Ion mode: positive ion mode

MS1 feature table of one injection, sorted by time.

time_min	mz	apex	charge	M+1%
0.68	370.050	9.6e3	1	13
0.68	269.529	9.3e3	-	-
0.68	273.041	6.3e3	-	-
0.68	445.053	6.2e3	1	19
0.68	255.003	5.6e3	-	-
0.68	288.962	4.5e3	-	-
0.68	296.033	4.4e3	1	32
0.68	158.154	4.1e3	1	12
0.68	278.020	3.8e3	-	-
0.68	211.522	3.2e3	-	-
0.68	125.516	3.2e3	-	-
0.68	223.531	3.0e3	-	-
0.68	257.063	3.0e3	-	-
0.68	290.135	1.9e4	1	13
0.68	130.049	1.7e4	-	-
0.70	241.156	1.2e4	1	14
0.72	227.066	1.1e4	1	9
0.74	345.030	3.7e3	-	-
0.75	236.073	9.8e3	-	-
0.75	156.043	3.0e3	-	-
0.75	165.047	3.4e3	-	-
0.76	203.034	1.2e4	-	-
0.76	257.975	5.8e3	-	-
0.77	236.070	1.0e4	-	-
0.78	236.073	1.0e4	-	-
0.78	172.999	3.6e3	-	-
0.79	118.122	5.9e3	-	-
0.79	309.999	5.8e3	-	-
0.79	258.130	3.9e3	-	-
0.79	130.017	3.5e3	-	-
0.79	206.048	5.9e3	-	-
0.81	231.029	4.2e3	-	-
0.81	386.046	8.1e3	1	19
0.81	397.003	3.3e3	-	-
0.82	181.025	7.5e3	-	-
0.82	135.030	6.1e3	-	-
0.82	495.034	4.1e3	1	17
0.82	461.048	3.2e3	1	26
0.82	364.064	2.4e4	1	12
0.82	402.011	9.0e3	-	-
0.82	347.038	8.4e3	-	-
0.82	323.545	6.0e3	2	30
0.82	412.980	5.9e3	1	20
0.82	291.988	4.4e3	-	-
0.82	258.133	3.5e3	-	-
0.83	192.007	5.2e3	-	-
0.83	180.539	4.9e3	-	-
0.83	262.060	3.2e3	-	-
0.83	171.534	1.8e4	-	-
0.83	313.051	1.5e4	1	21
0.83	264.051	7.5e3	2	25
0.83	380.996	7.0e3	-	-
0.83	388.066	5.9e3	-	-
0.83	210.019	5.8e3	-	-
0.83	405.057	5.7e3	2	25
0.83	196.987	5.1e3	-	-
0.83	573.095	4.7e3	1	28
0.83	301.075	2.9e3	1	30
0.84	162.529	9.1e3	-	-
0.84	346.020	8.0e3	-	-
0.84	251.084	5.3e3	-	-
0.84	646.082	3.6e3	-	-
0.84	241.153	5.0e3	1	18
0.85	464.096	1.0e4	1	18
0.85	283.024	9.6e3	-	-
0.86	121.064	6.4e3	-	-
0.86	95.049	2.4e4	1	7
0.86	91.054	2.1e4	1	8
0.86	204.062	9.6e3	-	-
0.86	118.064	6.5e3	-	-
0.87	317.998	7.0e3	-	-
0.87	401.100	6.8e3	-	-
0.87	241.156	4.7e3	-	-
0.87	349.986	4.5e3	-	-
0.87	250.057	4.0e3	-	-
0.87	134.116	7.6e3	-	-
0.87	298.037	3.5e3	-	-
0.88	220.026	7.2e3	-	-
0.88	230.187	5.0e3	-	-
0.88	255.000	3.0e3	-	-
0.90	202.038	4.8e3	-	-
0.90	360.027	4.8e3	-	-
0.91	189.007	2.1e4	-	-
0.91	322.076	7.2e3	-	-
0.91	272.960	6.3e3	-	-
0.91	344.058	6.2e3	-	-
0.91	173.029	6.1e3	-	-
0.91	360.023	4.5e3	-	-
0.91	247.048	3.4e3	-	-
0.92	275.094	3.5e3	-	-
0.92	240.972	3.3e3	-	-
0.92	132.101	1.8e4	-	-
0.92	86.096	1.5e4	1	7
0.93	236.073	1.1e4	-	-
0.96	236.070	1.2e4	-	-
0.96	118.122	4.8e3	-	-
0.96	409.195	3.0e3	2	41
0.96	267.056	9.5e3	-	-
0.96	255.945	6.2e3	-	-
0.96	218.151	4.9e3	1	15
0.96	357.082	2.9e3	-	-
0.97	176.037	2.0e4	-	-
0.98	174.148	3.4e3	-	-
1.00	234.065	8.4e3	-	-
1.00	300.006	7.6e3	-	-
1.00	200.076	6.1e3	1	25
1.00	359.042	5.2e3	-	-
1.00	229.087	5.2e3	-	-
1.00	268.020	4.0e3	-	-
1.00	86.096	2.3e4	1	7
1.00	301.143	1.5e4	1	14
1.00	347.149	1.3e4	1	20
1.00	432.237	1.1e4	1	21
1.00	275.090	1.0e4	-	-
1.00	319.153	9.8e3	-	-
1.00	470.186	7.8e3	1	19
1.00	399.110	7.2e3	-	-
1.00	360.182	5.7e3	1	20
1.00	364.139	4.2e3	-	-
1.00	232.029	4.0e3	-	-
1.01	233.046	6.4e3	-	-
1.01	292.083	4.5e3	-	-
1.01	286.030	3.1e3	-	-
1.01	421.560	3.0e3	2	47
1.01	170.066	7.1e3	2	26
1.01	421.566	3.1e3	-	-
1.02	88.953	2.0e4	-	-
1.02	198.941	1.4e4	-	-
1.02	194.154	1.1e4	-	-
1.02	432.555	4.4e3	-	-
1.03	429.551	4.8e3	-	-
1.03	193.068	3.0e3	-	-
1.04	635.137	2.2e4	1	26
1.04	327.056	2.0e4	-	-
1.04	267.056	7.9e3	-	-
1.04	689.053	6.3e3	1	28
1.04	217.707	4.0e3	-	-
1.04	667.074	3.6e3	-	-
1.04	670.078	3.0e3	2	61
1.04	337.041	1.6e4	2	40
1.04	355.074	1.1e4	-	-
1.04	275.566	7.0e3	-	-
1.04	673.083	5.6e3	1	26
1.04	409.087	4.2e3	1	17
1.04	394.016	4.0e3	2	36
1.04	327.557	3.8e3	-	-
1.04	328.053	3.4e3	2	36
1.04	347.028	3.0e3	-	-
1.05	318.068	1.5e4	2	39
1.05	298.571	1.1e4	2	26
1.05	130.049	1.1e4	-	-
1.05	538.126	8.4e3	1	24
1.05	334.042	7.6e3	2	29
1.05	353.016	6.8e3	2	33
1.05	338.041	5.5e3	2	32
1.05	412.988	4.2e3	2	33
1.05	319.067	6.1e3	-	-
1.06	364.003	3.7e3	2	28
1.06	387.005	3.1e3	2	37
1.07	239.966	3.1e3	-	-
1.08	169.044	4.0e3	-	-
1.08	241.156	5.6e3	-	-
1.10	128.951	1.5e4	-	-
1.10	189.007	5.2e3	-	-
1.10	271.151	4.3e3	-	-
1.11	159.968	1.4e4	-	-
1.11	258.130	3.5e3	-	-
1.11	239.969	3.3e3	-	-
1.11	375.224	3.0e3	1	23
1.12	255.000	4.5e3	-	-
1.12	236.073	1.7e4	-	-
1.14	195.963	6.2e3	-	-
1.14	173.000	3.6e3	-	-
1.14	182.985	3.0e3	-	-
1.14	263.928	3.0e3	-	-
1.15	130.966	9.7e3	-	-
1.16	311.123	3.5e3	1	16
1.16	258.130	3.2e3	-	-
1.17	239.966	3.9e3	-	-
1.18	218.151	7.4e3	-	-
1.19	141.958	1.8e4	-	-
1.19	236.073	1.7e4	-	-
1.21	231.907	4.0e3	-	-
1.21	279.907	3.0e3	-	-
1.24	154.990	7.6e3	-	-
1.24	290.086	2.0e4	1	11
1.25	257.072	3.9e3	-	-
1.25	145.001	5.2e3	-	-
1.25	239.969	4.2e3	-	-
1.26	216.086	3.1e3	-	-
1.26	257.069	3.8e3	-	-
1.28	348.069	1.5e4	1	13
1.29	291.964	3.8e3	-	-
1.29	184.002	3.4e3	-	-
1.30	219.141	3.9e3	-	-
1.31	308.955	3.3e3	-	-
1.31	255.945	1.0e4	-	-
1.35	226.154	3.6e3	1	16
1.35	236.070	2.1e4	-	-
1.35	257.979	1.3e4	-	-
